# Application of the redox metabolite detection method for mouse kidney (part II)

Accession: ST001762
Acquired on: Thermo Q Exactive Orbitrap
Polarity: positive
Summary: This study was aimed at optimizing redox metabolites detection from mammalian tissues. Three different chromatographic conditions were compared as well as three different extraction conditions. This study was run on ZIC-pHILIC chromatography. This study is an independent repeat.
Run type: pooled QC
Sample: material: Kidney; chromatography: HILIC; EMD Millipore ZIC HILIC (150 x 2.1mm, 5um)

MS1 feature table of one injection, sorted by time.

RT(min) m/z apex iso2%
3.46 884.861 6.9e4 -
3.46 358.233 5.4e4 -
3.46 229.199 5.4e4 -
3.46 178.986 5.1e4 -
3.46 169.086 4.2e4 -
3.48 532.015 1.3e5 -
3.48 410.940 9.3e4 -
3.48 266.138 7.2e4 -
3.48 873.772 4.2e4 -
3.51 121.040 2.4e5 -
3.51 868.889 1.3e5 -
3.51 245.149 7.0e4 -
3.51 419.111 6.2e4 -
3.51 263.069 5.5e4 -
3.51 846.754 5.5e4 -
3.51 748.528 4.6e4 -
3.51 724.527 4.3e4 -
3.53 440.943 3.3e5 -
3.53 139.050 3.3e5 -
3.53 300.091 2.5e5 -
3.53 233.149 1.6e5 -
3.53 382.207 1.5e5 -
3.53 456.917 1.3e5 -
3.53 253.118 7.0e4 -
3.53 299.095 6.4e4 -
3.53 684.203 6.2e4 -
3.53 109.101 4.8e4 -
3.55 413.137 4.2e5 -
3.55 852.890 2.3e5 34
3.55 351.169 9.4e4 -
3.55 822.753 9.3e4 -
3.55 288.180 6.8e4 -
3.55 312.228 6.6e4 -
3.55 364.196 6.6e4 -
3.55 157.122 6.3e4 -
3.55 88.065 5.3e4 -
3.55 336.105 5.2e4 -
3.55 148.097 4.8e4 -
3.55 628.550 4.7e4 -
3.55 240.036 4.5e4 -
3.58 239.175 3.9e5 -
3.58 272.060 1.4e5 -
3.58 435.301 7.8e4 -
3.58 136.105 5.7e4 -
3.60 125.096 2.2e5 -
3.60 180.102 5.1e4 -
3.60 706.538 4.5e4 -
3.63 414.141 1.0e5 -
3.63 158.117 4.9e4 -
3.65 231.133 1.4e5 -
3.65 214.091 1.3e5 -
3.65 167.081 1.2e5 -
3.65 204.032 7.6e4 -
3.65 747.609 7.1e4 -
3.68 319.138 2.7e5 -
3.68 306.111 1.4e5 -
3.68 313.176 6.8e4 -
3.68 470.068 5.9e4 -
3.68 164.971 4.9e4 -
3.68 211.169 4.6e4 -
3.68 205.086 4.2e4 -
3.70 265.121 3.5e5 -
3.70 160.133 2.0e5 -
3.70 222.079 1.4e5 -
3.70 286.103 8.2e4 -
3.70 332.206 7.2e4 -
3.70 101.071 7.2e4 -
3.70 149.071 6.5e4 -
3.70 154.061 5.9e4 -
3.70 336.311 5.8e4 -
3.70 898.784 5.1e4 -
3.70 143.154 5.0e4 -
3.70 327.253 4.2e4 -
3.72 240.142 1.4e5 -
3.72 307.059 1.1e5 -
3.72 135.080 7.5e4 -
3.72 298.148 5.3e4 -
3.72 221.095 5.2e4 -
3.72 512.912 4.6e4 -
3.75 377.145 2.4e5 -
3.75 142.086 1.5e5 -
3.75 831.908 1.4e5 -
3.75 392.288 1.2e5 -
3.75 415.972 1.0e5 -
3.75 500.042 8.4e4 -
3.75 174.076 5.7e4 -
3.75 820.738 5.5e4 -
3.75 184.073 5.2e4 -
3.75 444.332 5.0e4 -
3.75 170.045 4.9e4 -
3.77 414.979 1.2e5 -
3.77 298.346 5.8e4 -
3.77 179.064 5.8e4 -
3.77 180.159 5.2e4 -
3.77 354.176 4.3e4 -
3.80 154.086 6.4e4 -
3.80 464.145 3.5e4 -
3.82 172.115 2.5e5 -
3.82 297.144 2.4e5 -
3.82 127.087 1.1e5 -
3.82 134.060 9.0e4 -
3.82 155.118 6.8e4 -
3.82 869.943 6.6e4 -
3.82 336.023 6.6e4 -
3.82 132.102 6.4e4 -
3.82 476.956 6.3e4 -
3.82 90.658 6.1e4 -
3.82 213.087 5.0e4 -
3.82 177.091 4.9e4 -
3.82 250.188 4.7e4 -
3.82 421.322 4.7e4 -
3.82 90.768 4.6e4 -
3.82 81.617 3.6e4 -
3.84 131.034 3.7e5 -
3.84 830.906 3.1e5 -
3.84 417.997 3.0e5 -
3.84 311.164 3.0e5 -
3.84 90.548 2.5e5 -
3.84 240.102 2.2e5 -
3.84 90.546 2.0e5 -
3.84 103.500 1.8e5 -
3.84 414.236 1.7e5 -
3.84 459.975 1.3e5 -
3.84 89.997 1.2e5 -
3.84 89.995 1.1e5 -
3.84 90.659 9.3e4 -
3.84 473.320 8.4e4 -
3.84 404.235 7.9e4 -
3.84 168.065 7.8e4 -
3.84 435.301 7.1e4 -
3.84 268.190 5.5e4 -
3.84 477.222 5.0e4 -
3.84 342.170 4.4e4 -
3.87 118.123 2.4e5 -
3.87 169.061 1.6e5 -
3.87 396.980 1.6e5 -
3.87 261.144 1.1e5 -
3.87 380.964 8.9e4 -
3.87 155.081 7.2e4 -
3.87 475.318 6.0e4 -
3.87 255.133 5.6e4 -
3.87 265.179 5.1e4 -
3.87 182.190 4.8e4 -
3.87 792.552 4.5e4 -
3.87 81.618 4.0e4 -
3.89 414.227 1.6e5 -
3.89 432.124 6.0e4 -
3.89 656.581 5.7e4 -
3.89 588.446 5.6e4 -
3.89 403.305 4.7e4 -
3.89 512.416 4.4e4 -
3.92 413.782 1.6e5 -
3.92 128.070 9.6e4 -
3.92 394.353 7.1e4 -
3.92 300.201 4.2e4 -
3.94 379.972 1.1e5 -
3.94 364.989 5.9e4 -
3.94 468.389 5.6e4 -
3.94 146.081 5.1e4 -
3.97 318.227 5.8e4 -
3.97 371.101 3.8e4 -
3.99 212.102 2.2e5 -
3.99 120.089 4.6e4 -
4.01 437.934 1.5e5 -
4.01 488.358 8.9e4 -
4.01 620.437 8.6e4 -
4.01 153.091 7.1e4 -
4.01 196.133 6.9e4 -
4.01 178.986 4.9e4 -
4.04 475.953 2.4e5 -
4.04 317.149 1.0e5 -
4.04 418.938 8.1e4 -
4.04 158.081 7.4e4 -
4.04 116.070 6.1e4 -
4.04 355.116 5.6e4 -
4.04 153.127 5.5e4 -
4.04 226.159 4.9e4 -
4.04 570.457 4.8e4 -
4.06 353.120 3.0e5 -
4.06 219.134 2.7e5 -
4.06 818.931 2.1e5 -
4.06 113.034 1.2e5 -
4.06 482.405 7.0e4 -
4.06 287.221 6.5e4 -
4.06 359.196 6.0e4 -
4.06 787.667 5.7e4 -
4.06 127.112 5.7e4 -
4.06 225.196 5.6e4 -
4.06 846.753 5.5e4 -
4.06 664.463 5.4e4 -
4.06 294.206 5.3e4 -
4.06 231.097 5.2e4 -
4.06 250.188 5.1e4 -
4.06 620.167 5.0e4 -
4.06 162.076 4.4e4 -
4.09 587.021 1.7e5 -
4.09 174.022 5.2e4 -
4.09 183.101 4.8e4 -
4.09 512.912 4.5e4 -
4.09 830.568 4.4e4 -
